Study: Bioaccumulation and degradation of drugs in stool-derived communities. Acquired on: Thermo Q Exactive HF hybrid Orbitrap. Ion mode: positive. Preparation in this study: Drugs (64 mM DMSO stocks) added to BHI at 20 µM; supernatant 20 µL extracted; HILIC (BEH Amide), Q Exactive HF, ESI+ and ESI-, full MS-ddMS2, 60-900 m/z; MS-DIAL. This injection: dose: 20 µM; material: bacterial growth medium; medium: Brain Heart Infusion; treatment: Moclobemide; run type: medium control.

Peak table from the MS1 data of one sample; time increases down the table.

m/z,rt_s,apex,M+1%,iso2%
163.070,31,4.1e5,-,-
309.087,32,4.6e6,15,-
257.186,32,3.7e6,12,-
271.202,32,1.9e6,15,-
111.021,32,1.9e6,-,-
121.076,32,1.7e6,-,-
236.128,32,1.7e6,19,-
239.139,32,1.3e6,-,-
158.118,32,1.1e6,-,-
265.155,32,5.1e5,-,-
97.515,32,4.6e5,-,-
251.139,32,3.7e5,-,-
356.255,32,3.2e6,20,-
188.128,32,2.0e6,-,-
231.117,32,1.7e6,-,-
89.507,32,1.3e6,-,-
98.060,32,1.1e6,-,-
310.049,32,8.9e5,-,-
398.229,32,8.1e5,-,-
312.064,32,7.5e5,-,-
390.239,32,7.3e5,-,-
343.223,32,7.1e5,-,-
279.170,32,5.9e5,-,-
212.128,32,5.8e5,-,-
303.010,32,4.6e5,-,-
70.066,32,4.2e5,-,-
335.197,32,3.6e5,-,-
327.083,32,3.3e5,-,-
185.092,32,3.3e5,-,-
169.097,32,3.1e6,-,-
285.144,32,1.8e6,-,-
169.061,32,1.7e6,-,-
116.071,32,1.6e6,-,-
112.076,32,1.6e6,-,-
230.139,32,1.5e6,-,-
227.011,32,1.3e6,-,-
452.183,32,1.1e6,-,-
275.139,32,1.1e6,-,-
171.113,32,9.3e5,-,-
211.108,32,7.6e5,-,-
291.171,32,7.4e5,-,-
299.160,32,6.6e5,-,-
384.347,32,5.7e5,-,-
273.145,32,5.5e5,-,-
99.014,32,5.0e5,-,-
223.108,32,4.7e5,-,-
305.186,32,4.2e5,-,-
410.229,32,4.2e5,-,-
384.213,33,4.3e6,21,-
97.040,33,2.0e6,-,-
152.034,33,1.8e6,-,-
243.170,33,1.3e6,-,-
194.129,33,1.2e6,-,-
342.239,33,1.1e6,-,-
258.146,33,1.1e6,-,-
116.082,33,8.6e5,-,-
233.988,33,8.4e5,-,-
402.075,33,8.3e5,-,-
267.134,33,4.7e5,-,-
141.102,33,4.7e5,-,-
280.127,33,4.5e5,-,-
311.160,33,4.0e5,-,-
281.149,33,4.0e5,-,-
289.158,33,4.0e5,-,-
174.113,33,3.8e5,-,-
221.148,33,3.6e5,-,-
196.957,33,3.4e6,-,-
217.977,33,3.2e6,-,-
175.983,33,3.1e6,-,-
167.082,33,2.0e6,-,-
301.212,33,1.7e6,-,-
199.144,33,1.1e6,-,-
398.265,33,9.0e5,-,-
198.113,33,8.7e5,-,-
180.942,33,8.3e5,-,-
379.186,33,6.0e5,-,-
130.967,33,3.6e5,-,-
136.062,33,3.5e5,-,-
117.006,34,4.1e6,-,-
319.186,34,3.1e6,-,-
155.082,34,1.8e6,-,-
176.951,34,1.4e6,-,-
108.001,34,1.3e6,-,-
241.027,34,1.3e6,-,-
172.097,34,1.2e6,-,-
206.129,34,8.6e5,-,-
218.976,34,8.2e5,-,-
180.113,34,6.6e5,-,-
344.228,34,5.9e5,-,-
209.944,34,5.7e5,-,-
238.107,34,4.5e5,-,-
287.197,34,4.4e6,-,-
147.007,34,4.1e6,-,-
126.494,34,4.1e6,-,-
365.903,34,3.7e6,-,-
324.876,34,1.9e6,-,-
276.983,34,6.6e5,-,-
178.090,34,4.4e6,-,-
212.092,34,1.5e6,-,-
135.055,34,1.1e6,-,-
111.064,35,2.5e6,-,-
255.963,35,2.3e6,-,-
195.123,35,1.1e6,-,-
143.990,35,2.6e6,-,-
402.890,35,3.9e6,-,-
145.986,35,3.4e6,-,-
63.007,35,2.5e6,-,-
134.956,35,2.1e6,-,-
153.993,35,1.6e6,-,-
225.124,36,1.2e6,-,-
62.990,36,3.7e6,-,-
221.973,36,3.4e6,-,-
65.994,36,2.9e6,-,-
83.017,36,2.4e6,-,-
260.956,36,1.8e6,-,-
145.489,36,1.8e6,-,-
165.501,36,3.4e6,-,-
62.019,37,3.6e6,-,-
81.004,37,2.4e6,-,-
161.027,37,2.1e6,-,-
96.048,37,1.8e6,-,-
274.184,37,1.7e6,-,-
303.066,38,4.5e6,-,-
453.307,38,2.4e6,-,-
154.086,38,4.3e6,-,-
305.063,38,3.3e6,-,-
158.063,38,2.0e6,-,-
162.077,38,3.1e6,-,-
115.050,38,2.7e6,-,-
273.181,39,2.0e6,-,-
147.007,39,1.9e6,-,-
259.165,39,1.5e6,-,-
124.076,39,3.8e6,-,-
146.060,39,3.0e6,-,-
160.097,39,2.6e6,-,-
186.076,39,2.1e6,-,-
168.102,39,1.3e6,-,-
305.171,40,3.3e6,-,-
204.123,40,2.8e6,-,-
223.968,40,1.7e6,-,-
221.968,40,1.5e6,-,-
225.123,40,1.4e6,-,-
336.166,40,1.1e6,-,-
439.292,40,1.1e6,-,-
186.113,40,1.1e6,-,-
128.071,40,2.0e6,-,-
138.091,40,3.2e6,-,-
339.137,40,2.8e6,-,-
104.071,40,1.5e6,-,-
421.245,40,1.4e6,-,-
378.038,41,1.0e6,-,-
180.942,41,9.5e5,-,-
167.082,41,4.3e6,-,-
227.139,41,3.6e6,-,-
108.045,41,1.3e6,-,-
172.097,41,1.2e6,-,-
239.139,41,5.7e5,-,-
236.963,42,4.4e6,-,-
149.071,42,2.6e6,-,-
233.096,42,7.1e5,-,-
229.155,42,1.6e6,-,-
241.082,42,9.3e5,-,-
511.255,42,8.5e5,-,-
204.087,42,8.0e5,-,-
218.975,42,7.1e5,-,-
361.048,42,6.7e5,-,-
169.977,42,5.2e5,-,-
163.087,42,4.5e5,-,-
207.186,43,2.7e6,-,-
199.975,43,1.6e6,-,-
111.020,43,1.2e6,-,-
208.097,43,9.5e5,-,-
168.064,43,8.3e5,-,-
173.128,43,4.0e6,-,-
117.006,43,2.9e6,-,-
273.108,43,2.8e6,-,-
67.526,43,1.5e6,-,-
194.173,43,1.2e6,-,-
331.915,43,9.5e5,-,-
263.998,43,9.0e5,-,-
150.058,43,4.1e5,-,-
128.514,43,2.9e6,-,-
213.102,43,9.3e5,-,-
122.097,44,3.3e6,-,-
271.085,44,2.1e6,-,-
270.346,44,1.6e6,-,-
267.872,44,1.6e6,-,-
201.123,44,1.3e6,-,-
68.026,44,5.7e5,-,-
68.027,44,4.2e5,-,-
67.775,44,3.5e6,-,-
67.776,44,2.5e6,-,-
67.527,44,1.5e6,-,-
241.170,44,1.4e6,-,-
271.020,44,1.3e6,-,-
296.069,44,1.1e6,-,-
152.026,44,9.4e5,-,-
98.512,45,3.6e6,-,-
156.065,45,1.5e6,-,-
369.030,45,1.0e6,-,-
271.180,45,7.4e5,-,-
301.048,45,6.1e5,-,-
195.123,45,4.4e5,-,-
186.981,45,1.9e6,-,-
174.076,45,9.8e5,-,-
342.075,45,8.1e5,-,-
439.132,45,6.3e5,-,-
176.118,45,5.7e5,-,-
60.045,45,3.2e6,-,-
226.012,45,5.7e5,-,-
296.135,45,4.5e5,-,-
279.159,45,3.7e5,-,-
305.063,46,9.0e5,-,-
70.066,46,6.9e5,-,-
198.113,46,5.6e5,-,-
376.058,46,5.0e5,-,-
247.108,46,4.7e5,-,-
227.154,46,4.2e6,15,-
159.969,46,2.4e6,-,-
139.988,46,1.4e6,-,-
158.081,46,1.1e6,-,-
175.119,46,4.0e5,-,-
205.170,47,4.5e6,17,-
169.076,47,4.2e6,-,-
182.129,47,4.2e6,9,-
328.915,47,1.9e6,-,-
176.092,47,1.7e6,-,-
317.030,47,1.4e6,-,-
287.889,47,1.1e6,-,-
159.113,47,1.1e6,-,-
180.102,47,1.0e6,-,-
358.057,47,8.2e5,-,-
223.988,47,7.5e5,-,-
130.159,47,6.7e5,-,-
291.155,47,6.4e5,-,-
370.234,47,3.8e5,-,-
196.175,47,3.5e5,-,-
111.056,47,3.2e5,-,-
113.964,47,2.1e6,-,-
130.086,47,1.5e6,-,-
224.012,47,1.0e6,-,-
235.108,47,6.5e5,-,-
252.123,47,6.1e5,-,-
335.032,47,5.4e5,-,-
280.181,47,5.2e5,-,-
79.009,47,2.4e6,-,-
180.990,47,2.0e6,-,-
181.988,47,7.9e5,-,-
425.972,47,7.9e5,-,-
261.145,47,5.6e5,-,-
305.899,47,5.6e5,-,-
207.124,47,3.8e5,-,-
110.065,48,1.9e6,-,-
321.069,48,1.5e6,-,-
437.116,48,1.5e6,-,-
257.150,48,1.5e6,-,-
97.969,48,1.4e6,-,-
197.092,48,1.3e6,-,-
168.113,48,1.2e6,-,-
315.211,48,1.1e6,-,-
423.103,48,1.1e6,-,-
280.043,48,1.1e6,-,-
238.107,48,8.2e5,-,-
234.134,48,7.3e5,-,-
255.134,48,6.5e5,-,-
291.134,48,4.9e5,-,-
336.189,48,4.9e5,-,-
327.008,48,3.7e5,-,-
478.143,48,3.5e5,-,-
211.126,48,1.0e6,-,-
493.266,48,7.4e5,-,-
194.104,48,5.5e5,-,-
396.213,48,5.4e5,-,-
210.112,48,5.3e5,-,-
236.053,48,4.5e5,-,-
123.097,48,4.1e5,-,-
142.962,48,3.8e5,-,-
167.154,49,3.4e5,-,-
192.069,49,1.2e6,-,-
113.035,49,1.0e6,-,-
327.155,49,4.6e5,-,-
387.089,49,4.1e5,-,-
236.095,49,4.1e5,-,-
79.035,50,1.1e6,-,-
271.165,50,9.8e5,-,-
129.066,50,9.3e5,-,-
480.154,50,7.5e5,-,-
109.023,50,5.7e5,-,-
143.082,50,4.9e5,-,-
152.143,50,4.6e5,-,-
249.005,50,4.2e5,-,-
267.133,50,3.9e5,-,-
299.033,50,2.5e6,-,-
269.185,50,2.4e6,-,-
266.165,50,1.6e6,18,-
84.081,50,1.4e6,-,-
269.073,50,6.3e5,-,-
270.126,50,6.2e5,-,-
187.108,50,5.5e5,-,-
270.017,50,5.0e5,-,-
288.192,50,3.8e5,-,-
253.153,50,3.5e5,-,-
439.984,50,3.2e5,-,-
197.111,50,2.8e6,-,-
344.218,50,2.4e6,-,-
285.017,50,1.7e6,-,-
326.043,50,1.7e6,-,-
200.996,50,1.3e6,-,-
140.992,50,1.3e6,-,-
340.059,50,1.2e6,-,-
107.071,50,1.0e6,-,-
300.102,50,8.1e5,-,-
328.177,50,6.0e5,-,-
271.125,50,5.5e5,-,-
223.181,50,5.5e5,-,-
252.084,50,4.6e5,-,-
269.147,50,3.8e5,-,-
237.134,50,3.4e5,-,-
235.144,51,3.5e6,-,-
269.021,51,2.3e6,-,-
116.144,51,1.5e6,-,-
271.089,51,1.5e6,-,-
466.140,51,9.7e5,-,-
294.054,51,7.2e5,-,-
153.102,51,5.0e5,-,-
192.077,51,4.9e5,-,-
337.139,51,4.7e5,-,-
305.113,51,4.2e5,-,-
111.001,51,3.9e5,-,-
158.101,51,3.7e5,-,-
115.123,51,3.3e5,-,-
307.165,51,3.2e5,-,-
115.087,51,1.3e6,-,-
398.022,51,1.2e6,-,-
477.244,51,1.1e6,-,-
280.037,51,9.2e5,-,-
266.091,51,7.7e5,-,-
89.507,51,7.1e5,-,-
170.129,51,3.5e5,-,-
219.175,51,3.3e5,-,-
252.149,52,1.4e6,-,-
328.059,52,1.2e6,-,-
509.181,52,1.1e6,-,-
254.150,52,7.5e5,-,-
579.142,52,4.3e5,-,-
345.222,52,4.1e5,-,-
251.185,52,3.7e5,-,-
360.068,52,3.6e5,-,-
137.065,52,3.6e5,-,-
170.075,52,3.4e5,-,-
239.103,52,3.1e5,-,-
245.095,52,1.1e6,-,-
455.261,52,8.1e5,-,-
74.523,52,8.1e5,-,-
369.086,52,5.5e5,-,-
279.134,52,4.8e5,-,-
139.087,52,4.1e5,-,-
255.170,52,3.8e5,-,-
136.062,53,3.6e6,-,-
99.056,53,3.2e6,4,-
323.080,53,2.0e6,-,-
268.166,53,1.2e6,-,-
152.071,53,8.9e5,-,-
209.129,53,8.7e5,-,-
491.259,53,7.6e5,-,-
481.138,53,6.5e5,-,-
74.525,53,6.0e5,-,-
525.224,53,3.2e5,-,-
257.165,53,1.4e6,20,-
524.180,53,1.1e6,-,-
233.103,53,7.1e5,-,-
125.107,53,5.1e5,-,-
324.093,53,3.2e5,-,-
594.143,53,3.2e5,-,-
183.095,54,3.0e6,-,-
170.081,54,1.9e6,-,-
470.261,54,1.7e6,22,-
238.134,54,1.7e6,-,-
172.097,54,1.5e6,-,-
177.139,54,8.7e5,-,-
141.102,54,8.2e5,-,-
113.108,54,5.8e5,-,-
467.287,54,4.5e5,-,-
171.077,54,3.6e5,-,-
523.196,54,3.4e5,-,-
270.181,54,3.4e5,-,-
375.067,54,3.3e5,-,-
243.149,54,3.4e6,-,-
114.055,54,3.3e6,-,-
274.119,54,6.7e5,-,-
79.009,54,6.4e5,-,-
539.239,54,6.1e5,-,-
539.180,54,5.8e5,-,-
469.277,54,5.7e5,-,-
127.050,54,5.5e5,-,-
485.260,54,3.2e5,-,-
338.080,54,2.6e6,18,-
379.106,54,7.4e5,-,-
538.196,54,6.0e5,-,-
284.101,54,5.7e5,-,-
